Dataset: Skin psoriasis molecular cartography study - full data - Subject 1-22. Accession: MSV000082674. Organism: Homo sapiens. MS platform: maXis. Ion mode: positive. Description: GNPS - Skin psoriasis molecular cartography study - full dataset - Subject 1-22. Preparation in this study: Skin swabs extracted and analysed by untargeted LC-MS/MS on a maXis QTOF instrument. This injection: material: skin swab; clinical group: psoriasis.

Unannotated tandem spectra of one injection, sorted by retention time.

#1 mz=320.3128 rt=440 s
# M/Z  Abundance %
303.2892  100
107.0686  53
304.2917  41
99.1073  7
227.9493  6
119.0492  5

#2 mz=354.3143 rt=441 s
# M/Z  Abundance %
331.3008  100
354.3174  63
332.3077  19
349.3144  15
313.2988  12
314.2933  11
113.0722  9
212.2104  8
335.3059  8
143.0979  8
99.0621  7
217.1811  6
247.2345  6
131.0820  6
333.3115  6
121.0689  6
211.1650  6
227.1331  6
175.1523  6
289.2559  6
334.2766  6
77.0027  6
351.3274  5
308.3341  5
163.1039  5
311.2798  5
157.1429  4
319.2149  4

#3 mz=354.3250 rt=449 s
# M/Z  Abundance %
331.2994  100
313.2933  24
332.3086  20
145.1025  12
314.2934  11
113.0749  10
117.0687  10
165.0950  10
120.0415  9
251.2747  9
99.0620  9
131.0846  8
132.0882  8
95.0218  7
97.0978  7
147.0772  7
127.1056  6
161.1007  6
236.2458  6
95.0869  6
167.1156  6
149.0968  6
295.2847  6
230.1496  6
349.3268  5
157.1089  5
301.2553  4

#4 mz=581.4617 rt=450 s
# M/Z  Abundance %
581.4561  100
177.1092  40
133.0846  36
89.0571  36
283.2595  35
299.2976  34
371.2260  22
219.1286  21
343.3184  19
284.2704  18
327.2053  17
221.1368  13
371.2576  13
175.1282  12
193.1201  12
152.0010  11
125.1266  11
211.0478  11
209.0734  10
149.1264  9
466.3278  9
435.4013  9
564.4429  9
87.0404  8
579.4237  8
317.1905  8
344.9695  7
372.2297  7

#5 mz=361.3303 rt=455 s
# M/Z  Abundance %
151.0950  100
361.3357  51
283.2594  21
89.0612  20
133.0856  20
152.1046  9
99.1189  8
85.1027  8
267.2563  7
169.1923  7
300.2935  6
342.3155  6
95.0846  6
128.1496  6
308.8941  5
359.2300  4
261.2236  4
299.3001  4

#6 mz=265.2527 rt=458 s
# M/Z  Abundance %
265.2498  100
247.2368  29
123.1165  19
109.1043  17
249.2563  15
219.1087  4

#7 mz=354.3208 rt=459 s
# M/Z  Abundance %
331.3036  100
354.3164  43
332.3081  14
97.0471  14
313.2989  13
147.0817  12
349.3123  10
352.3246  8
113.0790  8
99.0694  6
131.0809  6
213.1730  6
135.0861  5
118.0699  4
97.0684  4

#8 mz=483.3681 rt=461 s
# M/Z  Abundance %
483.3741  100
189.1135  31
481.3594  16
125.0948  11
240.2469  10
463.3935  10
245.1386  9
165.0918  9
189.1678  8
481.2901  7
421.3571  7
311.1917  7
207.2159  7
381.2812  6
445.3729  6
207.1004  5
355.3253  5
381.1647  5
447.2409  5
171.1007  5
339.2945  5
349.1975  4
239.2373  4
172.1091  4
340.2916  3
153.0725  1

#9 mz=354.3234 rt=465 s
# M/Z  Abundance %
331.3014  100
313.2867  26
332.3026  21
99.0643  9
131.0891  8
95.0844  6
162.1028  6
285.2607  6
76.0265  6
335.3383  6
349.3148  5
125.0616  5
352.2128  5
147.0805  5
295.2831  5
94.0329  5
333.3090  5
314.3099  4

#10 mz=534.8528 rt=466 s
# M/Z  Abundance %
311.2943  100
312.2969  17
313.2937  7
177.1160  7
83.0478  5
283.1743  5
111.0425  4
217.1102  4
355.3476  4

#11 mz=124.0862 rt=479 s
# M/Z  Abundance %
124.0868  100
124.0369  13
123.0930  6

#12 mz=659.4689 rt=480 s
# M/Z  Abundance %
659.4693  100
401.2125  6
213.1094  5
227.1334  4
177.1101  4
189.1086  3
117.0966  3
313.2815  3
469.3557  3
349.1722  3
451.3493  3
656.5219  3
544.3915  3
191.1237  3
199.0901  3
232.1279  3
283.1502  3
483.3657  3
200.1187  2
102.0681  2
402.1961  2
89.0658  2
334.1905  2
109.0998  2
312.2870  2
316.9814  2
311.3102  2
416.2766  2

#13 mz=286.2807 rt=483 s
# M/Z  Abundance %
286.2823  100
103.0749  64
181.1621  36
117.0886  36
187.1673  29
284.3234  27
201.1813  26
93.0676  26
89.0575  25
95.0826  24
85.1006  23
177.1602  19
173.1498  17
101.0574  16
179.1048  16
116.1125  15
284.3467  15
247.2370  14
135.1126  12
159.1383  12
284.2854  12
240.1045  9

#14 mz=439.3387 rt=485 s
# M/Z  Abundance %
439.3407  100
421.3802  4
437.3068  4
161.1307  4
203.1727  4
173.1295  3
177.1616  3
135.1188  3
217.1821  3
191.1815  2
295.2451  2
161.0961  2
219.1759  2
221.1888  2
113.0632  2
298.2599  2
405.3576  2
243.1726  2
127.1085  1
176.1475  1
261.2173  1
437.4202  1
164.1476  1
307.1516  1
323.1302  1
141.1254  1
195.1735  1
243.2050  1

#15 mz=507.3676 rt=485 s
# M/Z  Abundance %
507.3676  100
173.1375  13
449.3243  8
226.1844  7
239.1571  7
267.2709  7
231.1404  6
139.0699  6
223.1353  6
404.1784  6
376.2036  6
465.3820  6
445.3621  5
313.2711  5
504.1127  5
311.2744  4
376.2670  4
100.1069  4
491.3542  4
504.3846  3
427.3547  3
484.0399  2

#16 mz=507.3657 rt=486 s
# M/Z  Abundance %
507.3657  100
505.3929  29
505.3532  9
211.0952  7
223.1354  7
132.1117  6
101.0588  6
179.0473  6
251.1243  5
224.1331  5
483.3535  5
207.0992  5
161.0962  4
493.4250  4
444.2534  4
384.2011  4
471.1013  4
281.1696  4
449.3205  3
195.1014  3
463.2625  3
361.1938  1

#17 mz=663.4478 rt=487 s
# M/Z  Abundance %
663.4523  100
661.4719  19
643.5762  18
209.0846  15
477.3485  15
211.0963  13
189.1098  11
349.1914  10
153.1267  10
177.1224  10
149.0924  9
439.3898  9
235.0363  9
286.1487  9
298.6943  9
336.2634  9
243.2160  9
135.1206  8
299.2733  8
311.3089  8
204.0581  8
141.1646  7
353.3439  7
459.4175  7
148.0025  7
205.1657  7
190.1158  7
229.1416  7

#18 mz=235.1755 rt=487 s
# M/Z  Abundance %
235.1782  100
175.9589  18

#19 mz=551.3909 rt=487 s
# M/Z  Abundance %
551.3898  100
549.3763  24
101.0696  6
329.2064  4
101.0270  4
211.0883  4
177.1176  4
221.1453  4
402.2950  4
509.2693  4
548.4276  4
462.3429  4
85.1027  4
548.5533  3
192.1154  3
89.0550  3
206.9547  3
355.0838  3
167.1071  3
151.1067  3
378.2163  3
80.9447  3
259.1666  3
134.0900  3
256.1655  3
283.2963  3
524.8677  3
448.4064  3

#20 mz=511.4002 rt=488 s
# M/Z  Abundance %
511.4024  100
189.1112  25
123.0397  18
267.2688  16
207.1027  16
229.1386  16
472.3470  15
179.1030  14
177.1201  12
183.1003  11
310.3026  11
347.1953  11
81.0666  10
295.2400  10
353.2034  10
508.4063  10
509.3651  10
377.2103  9
492.3506  9
397.2531  9
439.3678  8
97.1039  8
450.2532  8
85.0986  7
468.3495  6
283.1642  3
435.1287  3

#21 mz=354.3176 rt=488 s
# M/Z  Abundance %
354.3162  100
331.3010  94
313.2858  27
332.3072  18
117.0715  17
349.3108  15
127.1075  8
113.0273  8
99.0632  8
101.0413  8
100.0615  7
337.2854  7
131.0857  7
97.0980  6
77.0006  6
217.1947  6
118.0763  5
141.1079  5
85.0451  5
141.0729  5
333.3002  4
253.2955  4
336.3105  4

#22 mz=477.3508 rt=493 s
# M/Z  Abundance %
477.3466  100
314.0432  20
460.4150  19
131.0224  18
475.3340  17
193.0885  16
115.0719  14
277.1362  13
443.3596  13
359.1138  12
175.1480  11
459.3757  11
261.1252  10
474.2474  10
364.1702  9
475.4092  6
307.1068  5

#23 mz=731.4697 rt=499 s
# M/Z  Abundance %
731.4769  100
475.2308  18
249.1105  13
543.3697  10
728.5703  10
308.2863  9
217.1522  8
729.5247  8
402.2384  8
283.2965  7
159.1136  6
545.3776  6
135.1198  6
453.1328  6
189.0831  5
227.1333  5
348.1049  5
213.1117  5
251.1053  5
113.0574  5
403.1736  5
677.5502  5
101.0982  5
203.1672  5
483.3712  5
380.2032  5
313.2601  5
155.1050  4

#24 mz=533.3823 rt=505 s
# M/Z  Abundance %
533.3806  100
531.4192  3
99.0079  3
531.3497  2
113.1363  2
499.3205  2
499.4115  2
481.2954  2
225.2618  2
181.0845  2
133.0804  2
493.1351  2
199.9717  2
305.1786  1
211.1440  1
220.2236  1
513.4083  1
514.4510  1
389.2262  1
519.3878  1
530.3815  1
489.8099  1
125.0588  1
169.0350  1
369.2149  1
493.3321  1
464.4560  1
283.1773  1

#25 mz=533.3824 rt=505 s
# M/Z  Abundance %
533.3770  100
531.4022  6
314.2758  4
531.3633  4
205.0821  4
193.1210  3
465.3550  3
229.1261  3
283.1608  3
217.1527  3
133.0882  3
279.1662  3
163.0690  2
348.2424  2
207.1024  2
345.3076  2
495.4042  2
531.7227  2
275.1136  2
505.2817  2
203.1799  2
292.0821  2
354.2982  2
393.0052  2
491.8053  2
227.1294  1
433.3587  1
187.0743  1

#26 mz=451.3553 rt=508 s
# M/Z  Abundance %
451.3533  100
205.1361  9
183.1762  8
413.3131  8
449.3588  8
193.0824  8
419.3234  8
295.3010  7
101.0655  6
393.3338  6
282.2820  6
94.0585  6
413.2686  5
335.2103  5
412.3752  4
323.1523  4
397.1627  4
279.2724  3
415.3951  3
366.2003  2

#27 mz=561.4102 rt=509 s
# M/Z  Abundance %
561.4073  100
559.3962  9
253.1764  6
277.1479  5
558.4018  4
279.1552  4
433.3266  4
198.0881  3
303.1698  3
204.0976  3
271.1725  3
235.1335  3
401.3495  3
263.1631  3
312.3302  3
517.3696  3
559.5037  3
449.1818  3
483.3929  3
559.4498  2
439.3873  2
149.1222  2
233.1111  2
543.3459  2
192.1450  2
381.3348  2
465.3436  2
524.3931  2

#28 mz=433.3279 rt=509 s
# M/Z  Abundance %
433.3272  100
431.3759  21
430.3725  11
149.0592  9
396.3676  3
226.1721  3
431.3034  3
341.0914  3
227.1299  2
215.9880  2
162.1352  2
194.9995  2
415.2394  2
157.0948  2
414.4109  2
127.0375  2
121.1004  2
431.1938  2
110.1074  2
268.0799  2
290.1111  2
375.2503  2
390.0997  2
386.2128  1
430.4260  1
348.2911  1
394.3505  1
147.1133  1

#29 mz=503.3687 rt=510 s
# M/Z  Abundance %
503.3676  100
219.0943  34
501.3403  9
225.2265  7
363.1617  7
159.1197  6
180.1110  6
233.1128  5
162.0838  5
168.0334  5
262.1740  5
181.1139  5
447.3797  5
467.3833  4
249.1496  4
500.3949  4
485.3788  4
275.0349  4
445.1056  4
471.4648  4
267.2612  3
109.0985  3
148.0469  3
264.2343  3
487.2956  3
251.0434  3
501.3940  3
307.1169  3

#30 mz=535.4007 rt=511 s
# M/Z  Abundance %
533.3851  100
251.1244  46
282.2770  43
171.1331  39
281.1667  28
477.3673  26
113.0631  25
532.3940  25
253.1193  24
519.3374  24
372.1043  22
479.3685  22
117.0886  22
281.2981  21
517.4052  19
195.0983  19
299.3104  18
295.1898  18
533.2746  17
265.2494  17
498.4156  16
121.0986  15
307.1057  15
338.7928  15
351.2828  14
355.3044  12
478.3542  12
342.2585  11

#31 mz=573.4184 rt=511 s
# M/Z  Abundance %
317.1723  100
573.4150  74
318.1816  10
539.4341  10
315.1544  9
537.4142  8
571.4058  7
571.4874  6
245.1470  6
439.4224  6
538.4172  6
341.3383  6
297.2191  6
319.1849  6
291.1939  5
120.0666  5
289.2863  5
374.2162  5
223.1304  5
225.1191  5
495.4279  5
99.0443  4
220.0644  4
559.4255  4
167.0350  4
375.2389  4
395.3602  4
477.3813  4

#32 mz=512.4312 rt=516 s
# M/Z  Abundance %
211.1318  100
193.1188  31
99.0441  17
133.1012  12
176.1076  11
175.1148  10
165.1274  9
195.1388  8
177.1310  7
107.0880  7
181.1119  7
257.1188  7
493.3833  7
205.2050  7
425.3910  6
113.0563  6
155.1143  6
237.1036  6
101.0584  6
129.0571  5
213.1325  5
196.1692  4
194.1157  4
122.0907  4
197.1576  4
493.4462  4

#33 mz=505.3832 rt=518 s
# M/Z  Abundance %
505.3902  100
171.1353  11
89.0568  5
190.1196  5
361.1978  5
503.3841  4
503.3510  4
189.0944  4
185.1511  3
295.2937  3
145.0981  3
168.1011  3
349.1929  3
502.3535  3
467.3423  2
468.1814  2
165.0881  2
311.1811  2
360.8973  2
495.2821  2
197.8640  1
502.4690  1
450.3631  1

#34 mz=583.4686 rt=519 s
# M/Z  Abundance %
395.3659  100
583.4676  28
189.1124  25
566.5113  25
396.3708  19
567.5153  12
141.0859  12
159.1118  12
171.1027  9
484.3815  9
111.1197  9
580.4258  9
233.1946  8
414.3831  8
255.2143  8
326.3020  8
264.1636  8
273.2588  8
177.1258  8
85.0619  7
253.1898  7
262.2488  7
125.0923  7
207.2053  7
397.3700  7
413.3716  7
395.2971  6
161.1364  6

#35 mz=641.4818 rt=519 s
# M/Z  Abundance %
641.4750  100
493.3583  19
639.4577  15
99.0422  13
117.0867  11
411.3828  10
295.1515  9
411.3560  9
483.4081  9
176.1555  9
358.2681  8
283.2666  7
625.5374  7
405.3711  7
113.0595  7
311.2951  7
639.2901  7
191.1295  6
211.0997  6
525.3458  6
213.1070  6
295.0727  6
368.2440  6
622.4813  6
623.4714  6
155.1809  6
167.0643  6
381.3353  6

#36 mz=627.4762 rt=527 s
# M/Z  Abundance %
627.4774  100
624.0389  8
412.3587  8
625.5096  7
177.1114  7
609.5672  6
411.3585  6
403.2831  5
166.0969  5
345.2043  5
109.0993  5
339.2868  4
313.2865  4
309.2279  4
155.0824  4
431.2521  4
284.3128  4
625.5479  4
296.2897  3
293.1666  3
326.3082  3
283.2863  3
483.3622  3
191.1307  3
283.3094  3
322.3307  3
119.0913  3
440.2327  3

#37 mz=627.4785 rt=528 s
# M/Z  Abundance %
627.4835  100
624.5308  4
394.2868  3
171.1390  3
135.1010  3
219.0504  3
280.1958  3
273.1907  3
117.0856  3
161.1323  3
308.2853  2
480.3959  2
625.4307  2
111.0450  2
236.1543  2
83.0622  2
183.1108  2
624.4130  2
175.0715  2
214.1348  2
305.1703  2
265.1344  2
521.4860  2
153.1235  2
345.2112  2
371.2643  2
608.5861  2
429.3721  2

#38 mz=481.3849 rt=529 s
# M/Z  Abundance %
481.3850  100
479.3704  14
179.1039  4
479.3065  2
113.0534  2
125.0642  2
111.0455  2
104.0772  2
153.0903  2
479.4282  2
295.1900  2
193.1273  2
465.4065  2
195.1326  2
255.0815  2
123.0426  1
272.1134  1
257.2048  1
161.0950  1
465.3846  1
176.1133  1
229.1017  1
267.2660  1
149.0892  1
479.7402  1

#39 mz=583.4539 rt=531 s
# M/Z  Abundance %
583.4515  100
411.3608  35
412.3629  10
581.4324  5
581.5285  4
197.1099  3
183.1015  3
177.1081  3
97.0987  3
81.0691  3
266.1353  3
149.1366  2
453.3647  2
225.2560  2
111.0770  2
117.0912  2
171.0994  2
148.0878  2
409.3696  2
195.0950  2
189.1076  2
341.3324  2
241.1909  2
207.1088  2
405.2443  2
161.0934  2
349.2135  2
89.0559  2

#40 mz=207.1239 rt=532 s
# M/Z  Abundance %
207.1219  100
165.1120  67
149.0970  28
165.0746  13
148.0846  13
167.0973  11
190.0930  10
166.0881  10
165.1659  3

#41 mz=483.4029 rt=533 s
# M/Z  Abundance %
125.0601  100
143.0705  88
323.3297  62
480.5491  42
97.0635  40
115.0702  25
120.0902  23
98.0704  21
466.3931  21
144.0766  18
324.3429  18
85.1040  18
223.0970  18
141.0526  17
162.0787  17
123.1117  17
237.2558  16
109.0976  15
145.0797  15
465.3951  15
193.1625  13
419.0143  12
481.2231  11
341.3351  11
423.3265  10
127.0577  10
421.3020  9
426.2629  9

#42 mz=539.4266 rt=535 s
# M/Z  Abundance %
539.4282  100
101.0611  3
175.1088  2
281.2964  2
143.0692  2
216.1372  2
193.1243  2
537.5375  2
439.3720  2
105.0689  2
318.8057  2
379.2692  1
485.3543  1
282.2967  1
536.2719  1
97.0620  1
210.1145  1
536.3824  1
282.2759  1
386.2345  1
537.3867  1
299.3078  1
93.0713  1
148.0831  1
536.5230  1
536.6039  1
168.1807  1
178.0782  1

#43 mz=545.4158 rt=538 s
# M/Z  Abundance %
545.4166  100
233.1156  56
234.1157  15
235.1332  7
261.1469  6
543.5203  6
121.0007  6
97.1011  6
282.2719  5
524.5103  5
263.1205  5
283.3145  5
525.3922  5
264.1685  4
235.0942  4
242.1427  4
243.1384  4
251.1170  4
251.1697  4
265.1012  4
543.3967  4
185.0797  3
381.3012  3
543.5565  3
263.1620  3
542.5654  3
124.1203  3
211.1264  3

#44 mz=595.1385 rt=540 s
# M/Z  Abundance %
167.0544  100
475.0056  85
493.0141  62
418.9919  50
149.0444  50
419.9990  41
476.9929  35
495.0102  33
359.0302  32
476.0035  31
299.0607  29
411.3571  29
494.0223  19
91.0587  18
169.0466  17
360.0210  16
239.0972  16
147.0666  16
168.0543  15
386.9558  15
421.0067  15
458.9813  15
402.9625  15
300.0693  14
384.9465  13
283.0306  12
401.9799  12
150.0445  12

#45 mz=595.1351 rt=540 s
# M/Z  Abundance %
167.0549  100
475.0059  97
493.0121  55
418.9952  55
476.0046  46
359.0303  34
239.0925  31
149.0496  27
494.0124  26
91.0605  25
563.0750  25
400.9864  16
476.9998  16
168.0537  15
420.0005  14
420.9986  14
361.0285  14
478.0030  13
401.9895  13
564.0806  12
299.0675  10
495.0184  10
360.0337  8
221.0941  8
362.0294  7
324.9967  7
458.9728  7
565.0740  7

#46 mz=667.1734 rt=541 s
# M/Z  Abundance %
239.0938  100
355.0652  24
521.3771  23
167.0520  23
665.4849  22
419.0028  20
299.0625  17
221.0766  17
169.0348  16
522.3795  16
419.9917  16
240.0892  15
489.0539  15
429.0905  14
360.0322  14
490.0669  13
357.0648  12
384.9533  12
475.0102  12
168.0339  12
241.0881  12
285.0118  12
651.1549  11
361.0324  11
129.0891  10
311.2911  10
430.0970  10
202.1249  10

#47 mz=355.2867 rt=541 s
# M/Z  Abundance %
353.2122  100
272.1647  74
295.1175  42
313.1772  37
111.1134  14

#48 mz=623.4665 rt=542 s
# M/Z  Abundance %
623.4663  100
211.0925  89
411.3597  36
558.0195  26
269.9354  22
293.1797  22
477.9961  21
455.9857  20
540.0149  19
621.4662  18
331.9563  18
475.9953  16
101.0718  15
395.9621  14
621.5191  14
288.9559  13
248.9343  13
287.9529  11
351.9695  11
605.4749  11
620.4604  11
411.9882  9
129.0533  9
228.9151  9
607.5280  9
264.9364  9
123.1142  8
247.9319  8

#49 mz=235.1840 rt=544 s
# M/Z  Abundance %
86.0940  100
169.0309  17
105.0016  15
193.0566  11

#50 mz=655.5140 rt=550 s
# M/Z  Abundance %
655.5123  100
231.1559  7
162.1307  5
163.1115  4
143.0990  4
95.0847  4
131.0815  4
118.0896  4
181.1569  4
267.1957  4
561.4993  4
653.4971  3
269.2301  3
621.4956  3
250.1461  3
412.3585  3
99.0757  3
279.2462  3
637.4728  3
653.5482  3
295.1997  3
361.3143  3
177.1061  3
575.4373  3
409.2952  3
233.1100  3
294.1728  2
472.0295  2

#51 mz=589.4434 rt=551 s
# M/Z  Abundance %
589.4476  100
587.4426  4
395.3698  2
413.3844  2
587.5394  1
411.3709  1
309.3291  1
397.3861  1
291.1670  1
175.0881  1
239.1630  1
176.1567  1
231.0948  1
355.3670  1
586.5075  1
532.4187  1
568.5209  1
279.1419  1
387.2855  1
551.5067  1
361.2202  1
299.2071  1
586.5527  1
552.4647  1
203.1844  1
225.2590  1
310.3036  1
569.5591  1
